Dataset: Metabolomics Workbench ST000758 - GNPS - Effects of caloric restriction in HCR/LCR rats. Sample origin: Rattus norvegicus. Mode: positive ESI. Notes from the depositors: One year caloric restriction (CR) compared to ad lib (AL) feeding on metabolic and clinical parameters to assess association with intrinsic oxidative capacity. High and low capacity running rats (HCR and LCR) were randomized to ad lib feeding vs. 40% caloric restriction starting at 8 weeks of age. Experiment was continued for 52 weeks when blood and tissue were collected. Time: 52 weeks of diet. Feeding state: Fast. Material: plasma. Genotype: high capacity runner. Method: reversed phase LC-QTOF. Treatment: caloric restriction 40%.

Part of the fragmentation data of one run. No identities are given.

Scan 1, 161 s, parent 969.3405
picco 659.2800 int. 100; picco 638.3047 int. 38; picco 648.4296 int. 31; picco 643.3249 int. 28; picco 637.2951 int. 24; picco 651.3309 int. 23; picco 639.2965 int. 16; picco 651.3007 int. 14; picco 582.2498 int. 12; picco 638.3358 int. 11

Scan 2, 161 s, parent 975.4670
picco 637.3033 int. 100; picco 975.4601 int. 92; picco 659.2835 int. 77; picco 638.3082 int. 62; picco 660.2882 int. 34; picco 639.3101 int. 17; picco 654.3293 int. 16; picco 581.2418 int. 15; picco 640.3114 int. 11; picco 655.3317 int. 10

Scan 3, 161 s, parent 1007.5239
picco 637.3015 int. 100; picco 724.4043 int. 88; picco 654.3298 int. 20; picco 1007.5140 int. 18; picco 581.2444 int. 16; picco 947.5237 int. 13; picco 638.3140 int. 13; picco 354.3346 int. 8; picco 737.2806 int. 6; picco 88.1126 int. 6

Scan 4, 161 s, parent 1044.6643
picco 408.3679 int. 100; picco 391.3409 int. 51; picco 637.3056 int. 33; picco 974.9305 int. 29; picco 195.1230 int. 20; picco 984.5287 int. 18; picco 1044.6685 int. 14; picco 654.3387 int. 14; picco 975.4377 int. 8; picco 581.2419 int. 5

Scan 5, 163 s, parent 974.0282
picco 638.3079 int. 100; picco 637.3043 int. 90; picco 639.3109 int. 53; picco 655.3343 int. 26; picco 654.3311 int. 21; picco 581.2417 int. 16; picco 582.2447 int. 15; picco 656.3376 int. 15; picco 640.3131 int. 13; picco 583.2482 int. 7

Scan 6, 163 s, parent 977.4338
picco 659.2858 int. 100; picco 977.4363 int. 93; picco 638.3047 int. 11; picco 660.2885 int. 8; picco 637.3099 int. 8; picco 639.3158 int. 5

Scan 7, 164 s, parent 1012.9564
picco 974.4265 int. 100; picco 1012.9514 int. 35; picco 974.9301 int. 25; picco 637.3044 int. 15; picco 376.3181 int. 9; picco 893.2568 int. 6; picco 735.2766 int. 5; picco 654.3338 int. 4

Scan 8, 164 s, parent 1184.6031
picco 531.2747 int. 100; picco 1184.5979 int. 45; picco 637.3057 int. 17; picco 548.3006 int. 9; picco 654.3301 int. 6; picco 397.2009 int. 5

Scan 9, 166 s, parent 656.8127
picco 639.3100 int. 100; picco 583.2487 int. 41; picco 582.2426 int. 11; picco 527.1846 int. 10; picco 637.3041 int. 8; picco 640.3118 int. 7; picco 581.2402 int. 5; picco 526.1832 int. 4

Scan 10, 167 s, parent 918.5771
picco 637.3037 int. 100; picco 918.5724 int. 91; picco 581.2422 int. 26

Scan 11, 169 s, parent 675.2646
picco 675.2605 int. 100; picco 184.0739 int. 11; picco 185.0769 int. 2; picco 615.2714 int. 1; picco 581.2491 int. 1; picco 615.3408 int. 1

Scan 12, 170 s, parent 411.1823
picco 133.0651 int. 100; picco 411.1813 int. 95; picco 150.0317 int. 38; picco 149.0214 int. 35; picco 394.3180 int. 21; picco 168.0395 int. 17; picco 394.2381 int. 16; picco 105.0720 int. 13; picco 184.0728 int. 7; picco 394.2263 int. 5

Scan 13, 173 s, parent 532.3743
picco 119.0858 int. 100; picco 120.0893 int. 36; picco 532.3734 int. 31; picco 398.2043 int. 23; picco 133.0652 int. 18; picco 263.1280 int. 17; picco 412.1831 int. 15; picco 473.2984 int. 15; picco 264.1292 int. 12; picco 383.3293 int. 11

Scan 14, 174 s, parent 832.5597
picco 832.5657 int. 100; picco 814.5594 int. 24; picco 184.0725 int. 11; picco 796.5355 int. 6; picco 778.5322 int. 2; picco 732.4807 int. 1

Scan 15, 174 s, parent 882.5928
picco 882.5856 int. 100; picco 864.5755 int. 46; picco 846.5645 int. 32; picco 828.5550 int. 19; picco 184.0738 int. 14; picco 756.4894 int. 4; picco 660.4263 int. 4; picco 806.5316 int. 2

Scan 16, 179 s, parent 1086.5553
picco 539.2557 int. 100; picco 1086.5479 int. 37; picco 556.2805 int. 20; picco 531.2744 int. 10; picco 555.2529 int. 4

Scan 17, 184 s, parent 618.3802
picco 618.3789 int. 100; picco 88.1135 int. 51; picco 531.2759 int. 16; picco 119.0866 int. 2

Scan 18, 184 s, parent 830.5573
picco 830.5557 int. 100; picco 812.5445 int. 19; picco 184.0731 int. 13; picco 531.2733 int. 10; picco 794.5362 int. 5; picco 712.4568 int. 1; picco 594.3810 int. 1; picco 827.8720 int. 1; picco 397.2033 int. 1; picco 496.3395 int. 1

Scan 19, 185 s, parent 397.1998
picco 397.2034 int. 100; picco 119.0861 int. 50; picco 149.0231 int. 40; picco 150.0255 int. 25; picco 380.2046 int. 14; picco 113.1288 int. 13; picco 263.1283 int. 13; picco 101.0612 int. 8; picco 277.1134 int. 8; picco 216.9492 int. 7

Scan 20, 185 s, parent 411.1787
picco 351.3076 int. 100; picco 394.2230 int. 84; picco 149.0235 int. 58; picco 337.2436 int. 38; picco 150.0305 int. 31; picco 376.3224 int. 20; picco 133.0652 int. 19; picco 280.1595 int. 13; picco 262.1478 int. 12; picco 191.1032 int. 11

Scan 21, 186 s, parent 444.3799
picco 444.3803 int. 100; picco 59.0628 int. 35; picco 324.2267 int. 18; picco 323.2170 int. 10; picco 342.2398 int. 7; picco 384.2460 int. 3; picco 185.1106 int. 3; picco 399.3165 int. 3; picco 310.2166 int. 2; picco 384.2668 int. 2

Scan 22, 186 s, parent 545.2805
picco 435.1700 int. 100; picco 545.2786 int. 47; picco 229.0011 int. 39; picco 183.0423 int. 19; picco 379.1082 int. 16; picco 425.2624 int. 11; picco 485.2756 int. 6; picco 485.2119 int. 5; picco 439.2018 int. 5; picco 415.2036 int. 4

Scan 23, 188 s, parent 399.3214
picco 399.3233 int. 100; picco 299.1615 int. 26; picco 381.3152 int. 24; picco 199.0743 int. 14; picco 191.1073 int. 12; picco 173.0954 int. 11; picco 358.2268 int. 6; picco 338.9709 int. 5; picco 241.1648 int. 4; picco 57.0750 int. 4

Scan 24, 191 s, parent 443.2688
picco 323.2261 int. 100; picco 341.2358 int. 40; picco 443.2664 int. 36; picco 309.2098 int. 29; picco 383.2493 int. 21; picco 327.2206 int. 12; picco 401.2547 int. 6

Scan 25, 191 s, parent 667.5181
picco 667.5163 int. 100; picco 607.4950 int. 24; picco 323.2248 int. 22; picco 309.2096 int. 15; picco 341.2358 int. 10; picco 327.2223 int. 7; picco 383.2487 int. 5; picco 625.5126 int. 3; picco 401.2553 int. 1; picco 359.2413 int. 1

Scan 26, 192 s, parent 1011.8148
picco 667.5183 int. 100; picco 1011.8107 int. 90; picco 727.5394 int. 14; picco 309.2107 int. 5; picco 685.5261 int. 5; picco 951.7890 int. 4; picco 653.5012 int. 4

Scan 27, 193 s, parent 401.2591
picco 323.2213 int. 100; picco 341.2333 int. 69; picco 289.0695 int. 69; picco 383.3310 int. 39; picco 312.2983 int. 30; picco 301.1374 int. 20; picco 343.1964 int. 16; picco 149.0213 int. 14; picco 141.0516 int. 12; picco 383.3075 int. 11

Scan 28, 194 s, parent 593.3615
picco 593.3608 int. 100; picco 363.1720 int. 36; picco 419.2339 int. 20; picco 475.2941 int. 19; picco 307.1129 int. 13; picco 533.3011 int. 4; picco 558.4642 int. 3; picco 455.1249 int. 3; picco 251.0387 int. 2; picco 419.2543 int. 2

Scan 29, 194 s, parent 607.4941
picco 323.2263 int. 100; picco 607.4996 int. 95; picco 341.2349 int. 39; picco 478.3311 int. 10; picco 547.2330 int. 5

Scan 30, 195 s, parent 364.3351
picco 329.2942 int. 100; picco 347.3067 int. 64; picco 255.2565 int. 16; picco 341.2369 int. 16; picco 364.3311 int. 15; picco 311.2206 int. 10; picco 327.2872 int. 10; picco 323.2211 int. 8; picco 328.2956 int. 5; picco 57.0716 int. 4

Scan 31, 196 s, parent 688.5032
picco 688.4941 int. 100; picco 177.0907 int. 12; picco 671.3317 int. 8; picco 184.0701 int. 8; picco 635.4611 int. 7; picco 327.0771 int. 4; picco 671.4429 int. 2; picco 653.3008 int. 2; picco 628.3107 int. 2; picco 503.3138 int. 2

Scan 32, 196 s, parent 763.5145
picco 763.5134 int. 100; picco 727.5352 int. 25; picco 653.4982 int. 15; picco 635.4937 int. 14; picco 309.2105 int. 14; picco 401.2518 int. 10; picco 383.2463 int. 8; picco 419.2228 int. 7; picco 667.5194 int. 6; picco 327.2187 int. 5

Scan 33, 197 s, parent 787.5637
picco 787.5554 int. 100; picco 443.2677 int. 66; picco 667.5177 int. 38; picco 727.5364 int. 34; picco 309.2099 int. 13; picco 383.2467 int. 7; picco 607.5014 int. 5; picco 635.4901 int. 5; picco 401.2582 int. 5; picco 653.5131 int. 4

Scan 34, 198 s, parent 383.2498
picco 323.2258 int. 100; picco 341.2367 int. 45; picco 383.2515 int. 25; picco 309.2090 int. 7; picco 365.3018 int. 6

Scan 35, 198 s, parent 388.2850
picco 259.1318 int. 100; picco 371.3127 int. 97; picco 129.0543 int. 83; picco 388.2803 int. 81; picco 315.1931 int. 46; picco 111.0444 int. 35; picco 259.1907 int. 28; picco 165.0883 int. 26; picco 121.0669 int. 26; picco 241.1777 int. 25

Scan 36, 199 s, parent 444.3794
picco 444.3802 int. 100; picco 59.0619 int. 76; picco 324.2300 int. 55; picco 310.2134 int. 21; picco 342.2396 int. 18; picco 323.2264 int. 16; picco 384.2576 int. 7; picco 328.2209 int. 4; picco 315.1781 int. 4; picco 309.2057 int. 4

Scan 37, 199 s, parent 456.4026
picco 456.4050 int. 100; picco 415.2678 int. 15; picco 295.1997 int. 9; picco 85.0279 int. 7; picco 421.2571 int. 6; picco 421.3614 int. 6; picco 396.2470 int. 6; picco 149.0196 int. 5; picco 439.3269 int. 4; picco 439.3949 int. 4

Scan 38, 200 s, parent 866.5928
picco 866.5847 int. 100; picco 848.5739 int. 34; picco 830.5693 int. 34; picco 184.0730 int. 14; picco 807.5115 int. 6; picco 848.6131 int. 4; picco 683.4948 int. 4; picco 812.5635 int. 3; picco 740.4894 int. 3; picco 742.4251 int. 2

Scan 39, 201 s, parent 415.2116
picco 415.2085 int. 100; picco 119.0866 int. 11; picco 303.0853 int. 9; picco 301.1480 int. 5; picco 256.9601 int. 4; picco 184.0717 int. 4; picco 135.0834 int. 3; picco 398.2993 int. 2; picco 98.9755 int. 2; picco 313.2020 int. 2

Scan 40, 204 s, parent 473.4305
picco 413.2642 int. 100; picco 88.1135 int. 67; picco 473.4370 int. 38; picco 59.0634 int. 36; picco 353.2392 int. 17; picco 353.1954 int. 14; picco 455.3199 int. 13; picco 88.0762 int. 12; picco 239.1674 int. 9; picco 413.3087 int. 9

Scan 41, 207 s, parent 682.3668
picco 682.3667 int. 100; picco 637.3393 int. 19; picco 665.3442 int. 10; picco 665.3212 int. 7; picco 581.2841 int. 7; picco 637.3610 int. 5; picco 622.3407 int. 5; picco 237.1648 int. 4; picco 531.2645 int. 3; picco 411.1675 int. 3

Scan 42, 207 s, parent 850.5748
picco 850.5783 int. 100; picco 815.5269 int. 47; picco 833.5406 int. 11; picco 184.0737 int. 10; picco 573.4903 int. 6; picco 832.5820 int. 5; picco 777.4725 int. 4; picco 798.4973 int. 4; picco 597.3534 int. 3; picco 814.5580 int. 3

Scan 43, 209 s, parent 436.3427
picco 149.0212 int. 100; picco 436.3388 int. 92; picco 391.2856 int. 88; picco 88.1146 int. 36; picco 261.1512 int. 34; picco 167.0317 int. 18; picco 184.0720 int. 14; picco 401.3466 int. 9; picco 57.0719 int. 8; picco 71.0874 int. 6

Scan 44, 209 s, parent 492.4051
picco 102.1289 int. 100; picco 475.2977 int. 74; picco 492.4009 int. 49; picco 363.1726 int. 46; picco 419.2282 int. 43; picco 307.1097 int. 18; picco 475.1833 int. 14; picco 432.2790 int. 9; picco 251.0463 int. 8; picco 325.2202 int. 5

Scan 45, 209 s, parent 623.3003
picco 623.2955 int. 100; picco 59.0624 int. 18; picco 340.3178 int. 9; picco 563.2106 int. 4

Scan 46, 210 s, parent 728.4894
picco 728.4802 int. 100; picco 184.0717 int. 19; picco 371.3138 int. 3; picco 337.2564 int. 2; picco 86.0944 int. 1; picco 655.3253 int. 1

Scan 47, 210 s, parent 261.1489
picco 98.9766 int. 100; picco 159.9939 int. 51; picco 99.9801 int. 46; picco 139.9999 int. 37; picco 220.0598 int. 31; picco 159.0334 int. 23; picco 158.9895 int. 15; picco 141.0075 int. 14; picco 159.0011 int. 11; picco 141.0389 int. 11

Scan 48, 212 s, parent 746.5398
picco 746.5367 int. 100; picco 728.5179 int. 35; picco 184.0735 int. 13; picco 177.0911 int. 11; picco 413.2682 int. 5; picco 655.3040 int. 3; picco 729.3702 int. 3; picco 547.3154 int. 2; picco 728.4587 int. 2; picco 673.3011 int. 2

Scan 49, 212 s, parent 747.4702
picco 618.3191 int. 100; picco 729.5253 int. 72; picco 562.2513 int. 48; picco 747.4611 int. 41; picco 506.1859 int. 33; picco 674.3742 int. 21; picco 177.0890 int. 17; picco 184.0740 int. 16; picco 438.2035 int. 16; picco 674.3947 int. 15

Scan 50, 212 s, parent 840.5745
picco 840.5696 int. 100; picco 822.5608 int. 96; picco 804.5523 int. 54; picco 184.0735 int. 23; picco 672.4261 int. 9

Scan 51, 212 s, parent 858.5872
picco 858.5830 int. 100; picco 840.5734 int. 25; picco 184.0731 int. 10; picco 822.5621 int. 9; picco 740.4907 int. 4; picco 804.5549 int. 1; picco 662.4451 int. 1

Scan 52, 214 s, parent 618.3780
picco 618.3750 int. 100; picco 88.1128 int. 30; picco 228.2703 int. 7; picco 531.2731 int. 5; picco 391.2868 int. 4; picco 369.3449 int. 4; picco 413.2631 int. 4; picco 383.3297 int. 3; picco 385.3601 int. 3; picco 441.3106 int. 2

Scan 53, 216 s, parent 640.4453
picco 447.3770 int. 100; picco 250.1745 int. 21; picco 471.3749 int. 12; picco 383.3362 int. 11; picco 184.0726 int. 8; picco 445.9601 int. 6

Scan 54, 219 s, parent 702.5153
picco 702.5122 int. 100; picco 177.0905 int. 18; picco 133.0681 int. 3; picco 503.3011 int. 3; picco 503.2799 int. 3; picco 391.2859 int. 2; picco 133.0860 int. 1; picco 369.3527 int. 1; picco 184.0707 int. 1; picco 391.3041 int. 1

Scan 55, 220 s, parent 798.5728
picco 780.5526 int. 100; picco 391.2839 int. 70; picco 798.5649 int. 49; picco 184.0732 int. 19; picco 762.5466 int. 12; picco 149.0225 int. 12; picco 279.1594 int. 6; picco 167.0334 int. 5

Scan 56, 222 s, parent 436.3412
picco 419.3718 int. 100; picco 436.3477 int. 52; picco 149.0201 int. 48; picco 391.2801 int. 22; picco 401.3391 int. 19; picco 89.0601 int. 12; picco 167.0319 int. 8; picco 365.2268 int. 8; picco 313.3068 int. 8; picco 279.1615 int. 7

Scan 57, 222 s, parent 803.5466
picco 413.2670 int. 100; picco 803.5388 int. 34; picco 785.5859 int. 4

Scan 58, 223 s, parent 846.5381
picco 846.5422 int. 100; picco 828.5255 int. 15; picco 184.0725 int. 12; picco 650.3947 int. 3; picco 788.5499 int. 2; picco 828.5859 int. 2; picco 786.5264 int. 2; picco 843.8047 int. 1; picco 413.2572 int. 1; picco 620.3984 int. 1

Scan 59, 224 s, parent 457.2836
picco 323.2281 int. 100; picco 397.2930 int. 78; picco 457.2861 int. 67; picco 341.2333 int. 46; picco 401.2238 int. 37; picco 415.3057 int. 21; picco 345.1583 int. 20; picco 397.2609 int. 14; picco 355.2573 int. 13; picco 173.0416 int. 11

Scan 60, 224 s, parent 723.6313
picco 365.3234 int. 100; picco 723.6298 int. 35; picco 383.3451 int. 8; picco 414.2668 int. 7

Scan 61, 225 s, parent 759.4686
picco 759.4660 int. 100; picco 219.1745 int. 59; picco 524.2733 int. 39; picco 468.2155 int. 17; picco 401.1953 int. 12; picco 741.5418 int. 11; picco 742.4455 int. 10; picco 217.1615 int. 9; picco 346.1759 int. 8; picco 630.3374 int. 7

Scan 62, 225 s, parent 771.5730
picco 413.2661 int. 100; picco 771.5657 int. 25; picco 753.5188 int. 15; picco 184.0729 int. 6

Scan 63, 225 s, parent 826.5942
picco 826.5874 int. 100; picco 808.5838 int. 48; picco 790.5692 int. 29; picco 184.0728 int. 16; picco 436.3397 int. 3; picco 698.5140 int. 2; picco 424.3289 int. 2

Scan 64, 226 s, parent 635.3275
picco 635.3251 int. 100; picco 579.2674 int. 25; picco 523.2073 int. 15; picco 467.1323 int. 8; picco 219.1725 int. 5; picco 618.4301 int. 4; picco 163.1144 int. 3; picco 223.0513 int. 3; picco 456.2629 int. 3; picco 370.3747 int. 2

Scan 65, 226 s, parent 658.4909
picco 658.4916 int. 100; picco 177.0914 int. 26; picco 369.3516 int. 5; picco 459.2637 int. 3; picco 133.0663 int. 2; picco 268.1904 int. 1; picco 367.3362 int. 1

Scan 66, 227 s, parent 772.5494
picco 754.5353 int. 100; picco 772.5469 int. 65; picco 184.0726 int. 22; picco 414.2677 int. 4

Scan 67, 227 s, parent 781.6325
picco 381.2981 int. 100; picco 781.6212 int. 32; picco 423.3161 int. 5

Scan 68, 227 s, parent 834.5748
picco 817.5474 int. 100; picco 834.5743 int. 33; picco 761.4807 int. 17; picco 632.3273 int. 11; picco 576.2692 int. 9; picco 688.3915 int. 8; picco 660.3981 int. 7

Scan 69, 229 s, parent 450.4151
picco 347.3156 int. 100; picco 59.0629 int. 61; picco 450.4190 int. 57; picco 433.3880 int. 27; picco 151.0970 int. 15; picco 89.0615 int. 11; picco 60.0646 int. 8; picco 329.3059 int. 7; picco 433.3275 int. 6; picco 184.0710 int. 6

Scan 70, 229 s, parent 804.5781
picco 804.5708 int. 100; picco 414.2695 int. 24; picco 413.2653 int. 23; picco 786.5494 int. 8; picco 184.0724 int. 7; picco 786.5804 int. 6; picco 754.5319 int. 4; picco 772.5502 int. 3; picco 177.0934 int. 3; picco 772.5709 int. 2

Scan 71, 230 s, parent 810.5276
picco 810.5291 int. 100; picco 751.4522 int. 18; picco 627.4557 int. 16; picco 184.0737 int. 4; picco 775.4128 int. 2; picco 792.5696 int. 2; picco 792.5560 int. 1; picco 414.2761 int. 1; picco 367.3416 int. 1; picco 391.2829 int. 1

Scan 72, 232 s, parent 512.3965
picco 512.4006 int. 100; picco 177.0915 int. 80; picco 327.1885 int. 36; picco 467.3711 int. 18; picco 477.3577 int. 10; picco 495.3910 int. 10; picco 122.0822 int. 8; picco 88.1138 int. 8; picco 477.3891 int. 7; picco 133.0656 int. 6

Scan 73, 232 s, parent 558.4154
picco 369.3535 int. 100; picco 558.4080 int. 17; picco 223.0878 int. 13; picco 438.2946 int. 10; picco 369.2237 int. 9; picco 190.0756 int. 8; picco 523.4044 int. 8; picco 149.1245 int. 6; picco 168.1277 int. 5; picco 558.4194 int. 4

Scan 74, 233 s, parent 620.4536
picco 369.3512 int. 100; picco 230.2467 int. 20; picco 603.4071 int. 9; picco 370.3528 int. 7; picco 603.4682 int. 6; picco 215.1786 int. 4

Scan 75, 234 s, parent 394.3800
picco 59.0624 int. 100; picco 394.3773 int. 54; picco 195.1210 int. 49; picco 151.0292 int. 42; picco 377.3289 int. 41; picco 150.0246 int. 37; picco 149.0203 int. 21; picco 169.0401 int. 16; picco 377.2690 int. 7; picco 334.3091 int. 7

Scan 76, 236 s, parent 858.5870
picco 858.5847 int. 100; picco 840.5703 int. 20; picco 184.0735 int. 11; picco 822.5686 int. 6; picco 804.5471 int. 1; picco 662.4429 int. 1; picco 740.4690 int. 1

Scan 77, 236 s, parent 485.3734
picco 485.3684 int. 100; picco 59.0635 int. 23; picco 425.3519 int. 10; picco 172.9781 int. 2

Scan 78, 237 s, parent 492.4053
picco 102.1284 int. 100; picco 492.4030 int. 47; picco 363.1740 int. 38; picco 475.2975 int. 35; picco 419.2346 int. 26; picco 307.1087 int. 15; picco 251.0468 int. 11; picco 475.1829 int. 4

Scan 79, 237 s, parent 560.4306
picco 369.3511 int. 100; picco 560.4317 int. 22

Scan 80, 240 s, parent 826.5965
picco 826.5892 int. 100; picco 808.5824 int. 71; picco 790.5760 int. 33; picco 184.0726 int. 19; picco 658.4443 int. 5; picco 436.3422 int. 3

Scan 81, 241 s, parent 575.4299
picco 369.3508 int. 100; picco 575.4297 int. 7; picco 368.3358 int. 7

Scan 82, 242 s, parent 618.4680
picco 369.3533 int. 100; picco 618.4611 int. 50; picco 228.2675 int. 13; picco 161.1343 int. 8; picco 370.3541 int. 7; picco 184.0769 int. 6; picco 233.0977 int. 6; picco 287.2848 int. 5; picco 601.4332 int. 5; picco 600.4689 int. 5

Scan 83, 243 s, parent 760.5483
picco 742.5354 int. 100; picco 760.5481 int. 64; picco 184.0737 int. 23

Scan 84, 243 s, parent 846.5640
picco 846.5631 int. 100; picco 828.5560 int. 78; picco 184.0731 int. 17

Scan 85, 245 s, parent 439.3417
picco 239.1457 int. 100; picco 422.3510 int. 88; picco 214.9567 int. 83; picco 240.1493 int. 54; picco 398.2929 int. 39; picco 89.0625 int. 39; picco 184.0723 int. 34; picco 379.2140 int. 31; picco 256.9642 int. 28; picco 404.3698 int. 28

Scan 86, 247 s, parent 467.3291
picco 411.2621 int. 100; picco 355.2043 int. 51; picco 175.0244 int. 47; picco 231.0708 int. 35; picco 426.3575 int. 20; picco 391.2879 int. 17; picco 275.0487 int. 16; picco 411.2867 int. 12; picco 233.0362 int. 6

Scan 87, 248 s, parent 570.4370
picco 570.4418 int. 100; picco 177.0909 int. 44; picco 371.2107 int. 14; picco 383.3333 int. 9; picco 553.4239 int. 5; picco 489.4702 int. 4; picco 133.0642 int. 4; picco 369.3406 int. 4; picco 535.3854 int. 2

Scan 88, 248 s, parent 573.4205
picco 370.3500 int. 100; picco 369.3465 int. 28; picco 161.1314 int. 15; picco 369.3705 int. 9; picco 556.3096 int. 9; picco 383.3466 int. 8; picco 556.3912 int. 7; picco 149.1353 int. 6; picco 384.3304 int. 6; picco 370.3877 int. 6

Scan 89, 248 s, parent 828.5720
picco 828.5744 int. 100; picco 810.5806 int. 51; picco 796.5471 int. 31; picco 184.0729 int. 17; picco 792.5860 int. 16; picco 778.5384 int. 10; picco 658.4467 int. 3

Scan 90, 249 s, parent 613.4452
picco 369.3541 int. 100; picco 613.4481 int. 68; picco 488.0511 int. 16; picco 355.0736 int. 13; picco 413.2738 int. 9; picco 223.0932 int. 9; picco 368.3356 int. 7; picco 369.3789 int. 5; picco 413.3006 int. 5; picco 223.1517 int. 4

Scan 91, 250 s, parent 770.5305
picco 770.5331 int. 100; picco 752.5234 int. 53; picco 184.0730 int. 21; picco 711.4152 int. 2; picco 369.3462 int. 2

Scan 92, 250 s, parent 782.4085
picco 782.4127 int. 100; picco 184.0744 int. 13; picco 764.5430 int. 7; picco 383.3283 int. 3; picco 765.4158 int. 1; picco 764.5823 int. 1; picco 765.4590 int. 1; picco 599.4670 int. 1; picco 369.3524 int. 1; picco 765.5457 int. 1

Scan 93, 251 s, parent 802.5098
picco 784.5767 int. 100; picco 184.0736 int. 25; picco 59.0629 int. 4

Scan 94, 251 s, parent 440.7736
picco 440.7766 int. 100; picco 357.1720 int. 62; picco 323.2212 int. 29; picco 375.1835 int. 18; picco 423.3814 int. 17; picco 339.1661 int. 15; picco 405.3701 int. 11; picco 207.0336 int. 9; picco 338.9969 int. 7; picco 162.9441 int. 6

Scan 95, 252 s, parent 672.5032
picco 672.5023 int. 100; picco 177.0910 int. 17; picco 369.3517 int. 15; picco 459.2590 int. 2; picco 637.4501 int. 2; picco 655.3126 int. 2; picco 184.0737 int. 2; picco 599.2825 int. 2; picco 655.3859 int. 2; picco 655.5041 int. 2

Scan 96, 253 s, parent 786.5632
picco 768.5514 int. 100; picco 184.0727 int. 27; picco 379.2115 int. 6; picco 383.3253 int. 5; picco 367.3362 int. 5; picco 59.0630 int. 5

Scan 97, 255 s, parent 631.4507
picco 370.3553 int. 100; picco 369.3521 int. 47; picco 614.4417 int. 41; picco 631.4537 int. 29; picco 553.3589 int. 13; picco 392.3006 int. 9; picco 241.1659 int. 5; picco 223.0685 int. 5; picco 448.1277 int. 5; picco 370.3767 int. 4

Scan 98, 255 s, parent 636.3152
picco 619.2974 int. 100; picco 636.3162 int. 13; picco 589.2791 int. 10

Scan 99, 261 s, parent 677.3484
picco 677.3462 int. 100; picco 59.0615 int. 13; picco 617.1876 int. 8; picco 617.2031 int. 3; picco 617.2697 int. 3; picco 617.3082 int. 3; picco 367.3271 int. 2; picco 617.1672 int. 2; picco 370.3589 int. 1; picco 370.3453 int. 1

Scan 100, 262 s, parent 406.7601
picco 317.1802 int. 100; picco 335.1898 int. 38; picco 406.7618 int. 32; picco 397.7555 int. 16; picco 295.1936 int. 10; picco 86.0978 int. 6; picco 163.0144 int. 5; picco 125.0012 int. 4; picco 353.2057 int. 4
